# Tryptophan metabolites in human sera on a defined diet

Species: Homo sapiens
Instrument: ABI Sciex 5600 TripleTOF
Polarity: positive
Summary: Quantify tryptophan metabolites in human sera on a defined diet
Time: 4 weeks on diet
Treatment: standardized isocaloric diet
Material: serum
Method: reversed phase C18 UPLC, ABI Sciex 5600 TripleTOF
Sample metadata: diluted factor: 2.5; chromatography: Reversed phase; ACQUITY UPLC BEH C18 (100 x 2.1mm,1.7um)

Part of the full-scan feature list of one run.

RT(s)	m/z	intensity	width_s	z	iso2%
536	359.208	4.5e2	12	-	-
536	486.226	4.5e2	7	-	-
536	186.974	3.5e2	53	-	-
536	235.194	3.3e2	14	-	-
536	301.194	3.0e2	21	-	-
536	221.175	3.0e2	14	-	-
536	293.167	3.0e2	16	-	-
536	151.126	2.8e2	9	-	-
536	203.071	2.7e2	9	-	-
536	237.135	2.7e2	12	-	-
536	420.315	2.6e2	9	-	-
536	123.128	2.6e2	16	-	-
536	179.124	2.5e2	12	-	-
536	141.971	2.3e2	39	-	-
536	353.357	2.2e2	11	-	-
536	221.137	2.2e2	28	-	-
536	149.106	2.1e2	28	-	-
536	182.171	1.9e2	18	-	-
536	325.196	1.8e2	23	-	-
536	197.101	1.7e2	16	-	-
536	313.176	1.7e2	16	-	-
536	413.312	1.7e2	39	-	-
536	110.069	1.6e2	18	-	-
536	161.027	1.5e2	30	-	-
536	110.969	1.5e2	16	-	-
536	109.073	1.4e2	14	-	-
536	123.065	1.4e2	32	-	-
536	90.513	1.4e2	37	-	-
536	156.980	1.3e2	25	-	-
536	167.088	1.3e2	9	-	-
536	126.066	1.2e2	51	-	-
536	123.091	1.2e2	37	-	-
536	128.980	1.2e2	48	-	-
536	101.972	1.1e2	37	-	-
536	172.993	1.1e2	23	-	-
536	139.087	1.1e2	11	-	-
536	353.291	1.0e2	28	-	-
536	257.273	9.6e1	25	-	-
536	167.933	9.5e1	83	-	-
536	183.122	9.3e1	18	-	-
536	175.992	9.1e1	39	-	-
536	116.081	8.9e1	18	-	-
536	177.108	7.3e1	30	-	-
536	155.016	6.9e1	28	-	-
536	99.956	6.4e1	46	-	-
538	333.250	7.2e2	16	-	-
538	172.150	3.0e2	18	-	-
538	204.121	2.8e2	9	-	-
538	69.049	1.9e2	39	-	-
538	69.998	1.9e2	37	-	-
538	199.115	1.5e2	34	-	-
538	73.949	6.5e1	55	-	-
541	125.997	9.8e1	18	-	-
541	234.005	7.7e1	16	-	-
543	240.182	8.0e2	11	-	-
543	147.130	5.7e2	11	-	-
543	121.111	3.5e2	16	-	-
543	157.137	3.2e2	16	-	-
543	95.093	3.1e2	18	-	-
543	81.075	2.7e2	16	-	-
543	85.071	2.3e2	14	-	-
543	55.937	1.9e2	46	-	-
543	137.144	1.4e2	14	-	-
543	207.120	9.9e1	18	-	-
543	105.078	8.1e1	16	-	-
543	144.010	4.7e1	16	-	-
545	195.119	4.2e2	11	-	-
545	203.074	2.7e2	9	-	-
545	84.965	2.3e2	48	-	-
545	150.142	1.7e2	18	-	-
545	130.098	9.4e1	39	-	-
547	361.239	5.7e2	9	-	-
547	247.158	8.1e1	18	-	-
547	163.126	6.7e1	28	-	-
550	181.103	2.1e2	18	-	-
550	441.354	1.6e2	16	-	-
550	157.981	1.5e2	30	-	-
550	220.203	1.3e2	44	-	-
550	355.211	1.2e2	18	-	-
550	132.077	1.1e2	41	-	-
550	140.000	8.3e1	41	-	-
550	87.950	7.8e1	11	-	-
550	101.068	6.2e1	37	-	-
550	86.066	6.0e1	18	-	-
550	133.941	5.8e1	41	-	-
552	119.095	8.4e2	9	-	-
552	315.268	5.5e2	14	-	-
552	358.298	4.7e2	14	-	-
552	211.116	3.4e2	12	-	-
552	281.168	3.2e2	23	-	-
552	193.104	2.9e2	14	-	-
552	197.136	2.7e2	34	-	-
552	114.981	2.2e2	44	-	-
552	140.999	8.9e1	46	-	-
552	263.153	8.7e1	23	-	-
552	225.135	8.2e1	21	-	-
552	110.017	7.1e1	83	-	-
552	79.059	6.8e1	23	-	-
552	171.015	6.0e1	18	-	-
557	55.011	2.7e2	37	-	-
557	463.341	2.2e2	18	-	-
557	233.139	1.8e2	32	-	-
557	307.187	7.8e1	14	-	-
557	68.998	6.3e1	34	-	-
557	125.974	5.7e1	23	-	-
557	74.065	5.4e1	28	-	-
557	86.102	5.1e1	46	-	-
557	101.948	4.8e1	23	-	-
559	155.091	1.3e2	18	-	-
559	122.974	1.3e2	78	-	-
559	103.964	8.0e1	69	-	-
559	113.044	8.0e1	25	-	-
561	255.185	7.7e2	14	-	-
561	297.198	3.3e2	14	-	-
561	149.147	2.5e2	7	-	-
561	138.990	9.5e1	46	-	-
561	141.105	8.9e1	16	-	-
561	159.131	8.9e1	28	-	-
561	59.052	6.5e1	32	-	-
564	313.179	2.2e2	11	-	-
564	137.072	1.6e2	28	-	-
564	183.153	1.5e2	16	-	-
564	403.135	1.3e2	23	-	-
564	311.180	1.3e2	18	-	-
564	158.097	1.1e2	18	-	-
564	393.338	1.0e2	55	-	-
564	205.143	9.4e1	41	-	-
564	258.127	6.6e1	18	-	-
566	315.211	7.1e2	18	-	-
566	183.120	6.7e2	9	-	-
566	253.167	5.8e2	16	-	-
566	271.235	5.0e2	16	-	-
566	213.170	2.8e2	53	-	-
566	128.962	2.5e2	21	-	-
566	330.298	2.0e2	16	-	-
566	171.012	1.7e2	16	-	-
566	235.155	1.7e2	18	-	-
566	165.106	1.5e2	18	-	-
566	339.301	1.3e2	21	-	-
566	213.131	1.2e2	23	-	-
566	312.287	1.0e2	18	-	-
566	127.086	6.9e1	37	-	-
566	153.071	6.3e1	16	-	-
568	72.942	2.1e2	44	-	-
568	301.173	1.9e2	14	-	-
568	163.087	1.8e2	21	-	-
568	158.132	1.4e2	14	-	-
568	132.015	9.5e1	67	-	-
573	294.274	4.3e2	21	-	-
573	250.167	4.1e2	12	-	-
573	270.236	3.7e2	14	-	-
573	293.223	2.9e2	23	-	-
573	249.137	2.8e2	9	-	-
573	195.157	2.7e2	14	-	-
573	255.186	2.6e2	12	-	-
573	369.226	2.3e2	21	-	-
573	208.965	1.9e2	83	-	-
573	197.173	1.9e2	32	-	-
573	327.176	1.7e2	18	-	-
573	253.204	1.5e2	16	-	-
573	310.232	1.4e2	14	-	-
573	252.127	1.4e2	23	-	-
573	225.982	1.0e2	41	-	-
573	200.094	8.3e1	37	-	-
573	121.076	7.5e1	30	-	-
575	194.136	1.4e2	23	-	-
575	178.140	6.7e1	55	-	-
575	165.143	6.5e1	9	-	-
580	111.090	8.3e2	7	-	-
580	155.121	7.2e2	9	-	-
580	207.159	5.0e2	18	-	-
580	373.227	4.9e2	34	-	-
580	95.093	2.3e2	14	-	-
580	137.108	1.9e2	14	-	-
580	325.196	9.8e1	21	-	-
580	327.114	9.2e1	37	-	-
582	215.148	2.6e2	32	-	-
582	163.090	1.6e2	14	-	-
582	223.152	1.0e2	16	-	-
584	302.171	7.7e2	30	-	-
584	315.169	3.3e2	23	-	-
584	237.173	1.2e2	41	-	-
584	85.001	8.9e1	64	-	-
584	85.947	8.8e1	46	-	-
584	323.182	8.5e1	18	-	-
584	143.120	6.4e1	18	-	-
584	111.053	6.0e1	28	-	-
584	56.015	5.7e1	16	-	-
584	142.099	4.8e1	25	-	-
587	142.978	2.8e2	14	-	-
587	150.141	2.0e2	18	-	-
587	107.959	5.5e1	18	-	-
589	60.048	8.3e2	25	-	-
589	89.946	4.6e2	37	-	-
589	80.055	4.3e2	25	-	-
589	357.260	4.3e2	11	-	-
589	263.153	3.9e2	18	-	-
589	191.126	3.9e2	14	-	-
589	126.974	3.6e2	60	-	-
589	223.156	3.0e2	28	-	-
589	53.016	3.0e2	28	-	-
589	237.137	3.0e2	14	-	-
589	97.973	2.8e2	21	-	-
589	213.132	2.6e2	25	-	-
589	195.120	2.5e2	16	-	-
589	339.216	2.5e2	18	-	-
589	299.217	2.3e2	11	-	-
589	84.003	1.5e2	21	-	-
589	355.109	1.0e2	37	-	-
589	367.307	8.6e1	18	-	-
589	257.202	8.0e1	41	-	-
589	102.021	7.8e1	64	-	-
589	223.119	7.3e1	18	-	-
589	171.094	7.1e1	28	-	-
589	74.065	7.0e1	64	-	-
589	100.083	6.9e1	60	-	-
589	123.108	6.9e1	23	-	-
591	145.943	4.2e2	21	-	-
591	115.973	4.0e2	67	-	-
591	165.107	3.7e2	14	-	-
591	143.972	3.6e2	11	-	-
591	190.952	3.2e2	18	-	-
591	309.202	3.2e2	34	-	-
591	117.969	2.7e2	11	-	-
591	186.238	2.6e2	14	-	-
591	279.189	2.4e2	18	-	-
591	336.163	2.3e2	18	-	-
591	131.979	1.9e2	14	-	-
591	99.957	1.4e2	23	-	-
591	158.169	1.0e2	16	-	-
591	270.309	8.9e1	55	-	-
591	145.968	7.7e1	64	-	-
591	111.126	7.7e1	16	-	-
593	139.124	7.9e2	9	-	-
593	305.165	6.7e2	14	-	-
593	369.230	4.2e2	14	-	-
593	239.189	2.8e2	14	-	-
593	55.012	2.8e2	25	-	-
593	121.110	2.6e2	9	-	-
593	313.177	2.6e2	53	-	-
593	348.260	2.2e2	25	-	-
593	207.122	1.3e2	21	-	-
593	172.993	7.8e1	23	-	-
593	127.086	5.5e1	18	-	-
596	352.349	7.3e2	14	-	-
596	413.226	6.1e2	14	-	-
596	370.398	5.2e2	14	-	-
596	279.123	4.7e2	14	-	-
596	94.071	3.9e2	9	-	-
596	100.964	3.5e2	16	-	-
596	281.166	3.0e2	16	-	-
596	151.125	2.9e2	14	-	-
596	233.138	2.7e2	14	-	-
596	222.172	2.7e2	14	-	-
596	307.229	2.6e2	16	-	-
596	114.100	2.6e2	28	-	-
596	145.062	2.5e2	11	-	-
596	105.078	2.5e2	9	-	-
596	194.135	2.4e2	18	-	-
596	249.138	2.4e2	16	-	-
596	179.123	1.8e2	21	-	-
596	179.160	1.6e2	11	-	-
596	136.124	1.4e2	16	-	-
596	113.044	1.3e2	9	-	-
598	226.204	5.0e2	9	-	-
598	235.154	1.2e2	25	-	-
598	99.052	7.5e1	87	-	-
598	144.116	6.7e1	32	-	-
600	153.106	7.9e2	9	-	-
600	247.118	6.2e2	7	-	-
600	335.162	6.2e2	23	-	-
600	157.137	5.2e2	9	-	-
600	135.093	5.0e2	7	-	-
600	113.972	5.0e2	23	-	-
600	118.096	4.5e2	28	-	-
600	91.061	4.1e2	12	-	-
600	171.118	3.9e2	25	-	-
600	187.077	3.6e2	12	-	-
600	195.156	3.2e2	7	-	-
600	108.090	3.1e2	23	-	-
600	167.122	2.9e2	11	-	-
600	107.094	2.9e2	14	-	-
600	209.101	2.7e2	11	-	-
600	269.165	2.5e2	7	-	-
600	109.109	2.4e2	9	-	-
600	129.079	1.7e2	25	-	-
600	188.075	1.6e2	37	-	-
600	179.090	1.5e2	23	-	-
600	97.961	1.5e2	16	-	-
600	140.105	1.3e2	55	-	-
603	163.128	3.9e2	16	-	-
603	181.140	3.8e2	16	-	-
603	292.220	3.4e2	14	-	-
603	251.152	2.4e2	30	-	-
603	97.072	1.2e2	14	-	-
603	241.167	1.0e2	21	-	-
603	175.993	7.2e1	18	-	-
610	441.259	3.2e2	7	-	-
610	183.155	1.4e2	21	-	-
610	127.050	1.1e2	76	-	-
610	258.127	8.9e1	18	-	-
612	383.335	6.7e2	14	-	-
612	355.249	5.2e2	16	-	-
612	340.210	3.9e2	16	-	-
612	267.186	2.5e2	41	-	-
612	193.140	2.2e2	23	-	-
612	291.189	1.3e2	14	-	-
612	182.979	8.7e1	145	-	-
612	234.006	8.2e1	44	-	-
612	165.144	7.4e1	16	-	-
612	137.108	6.0e1	37	-	-
614	267.149	1.1e2	23	-	-
616	297.163	6.1e2	9	-	-
616	368.282	3.9e2	14	-	-
616	310.271	2.8e2	41	-	-
616	169.101	2.8e2	18	-	-
616	413.314	2.3e2	11	-	-
616	187.114	2.1e2	32	-	-
616	477.358	2.0e2	16	1	-
616	348.252	2.0e2	28	-	-
616	271.182	2.0e2	28	-	-
616	353.241	1.5e2	16	-	-
616	234.115	1.2e2	97	-	-
616	141.003	9.7e1	44	-	-
616	61.011	8.7e1	39	-	-
616	250.203	8.2e1	21	-	-
616	109.073	5.7e1	12	-	-
619	287.217	3.6e2	7	-	-
619	151.089	3.3e2	12	-	-
619	293.167	2.7e2	18	-	-
619	299.170	2.5e2	18	-	-
619	277.172	1.5e2	11	-	-
619	317.182	1.3e2	21	-	-
619	294.203	1.1e2	14	-	-
619	326.117	9.3e1	14	-	-
619	308.254	8.8e1	18	-	-
619	323.180	8.0e1	23	-	-
621	315.168	7.8e2	9	-	-
621	273.198	7.3e2	18	1	-
621	308.216	1.4e2	16	-	-
621	327.115	1.2e2	37	-	-
621	161.029	8.9e1	30	-	-
623	276.261	4.1e2	30	-	-
623	129.065	3.9e2	14	-	-
623	296.188	3.3e2	18	-	-
623	207.157	2.0e2	28	-	-
623	111.053	1.3e2	11	-	-
623	179.123	1.1e2	34	-	-
623	274.120	7.8e1	28	-	-
626	95.092	3.6e2	11	-	-
626	283.204	3.4e2	9	-	-
626	252.162	2.6e2	7	-	-
626	335.276	2.1e2	21	-	-
626	265.169	1.9e2	21	-	-
626	298.164	1.5e2	14	-	-
626	101.067	9.9e1	18	-	-
626	141.103	9.8e1	55	-	-
626	70.996	7.6e1	37	-	-
626	239.261	7.3e1	32	-	-
626	97.109	7.3e1	9	-	-
628	208.190	8.2e2	11	-	-
628	359.275	6.0e2	7	-	-
628	247.159	4.2e2	16	-	-
628	373.141	2.5e2	14	-	-
628	119.095	2.4e2	14	-	-
628	307.186	2.3e2	21	-	-
628	137.144	2.1e2	14	-	-
628	133.113	2.1e2	11	-	-
628	140.081	1.7e2	30	-	-
628	121.112	1.6e2	23	-	-
628	263.153	1.5e2	30	-	-
628	235.156	1.5e2	28	-	-
628	163.126	1.3e2	14	-	-
628	187.078	1.2e2	28	-	-
628	171.095	1.2e2	18	-	-
628	81.075	1.1e2	28	-	-
628	151.161	1.1e2	9	-	-
628	144.009	1.1e2	18	-	-
628	205.142	1.1e2	18	-	-
628	128.979	1.1e2	23	-	-
628	97.072	1.1e2	18	-	-
628	125.997	9.2e1	39	-	-
628	373.263	9.0e1	14	-	-
628	183.119	8.4e1	25	-	-
628	200.093	7.1e1	21	-	-
630	309.200	4.9e2	14	-	-
630	252.183	3.5e2	14	-	-
630	291.188	1.9e2	16	-	-
630	251.190	1.6e2	46	-	-
630	84.003	1.5e2	39	-	-
630	385.221	1.3e2	16	-	-
630	136.124	1.2e2	71	-	-
630	269.203	1.2e2	25	-	-
630	302.173	1.2e2	23	-	-
630	169.138	1.1e2	34	-	-
630	365.236	8.2e1	34	-	-
630	175.128	7.6e1	44	-	-
630	255.238	7.3e1	28	-	-
630	113.043	6.2e1	32	-	-
630	85.001	6.1e1	28	-	-
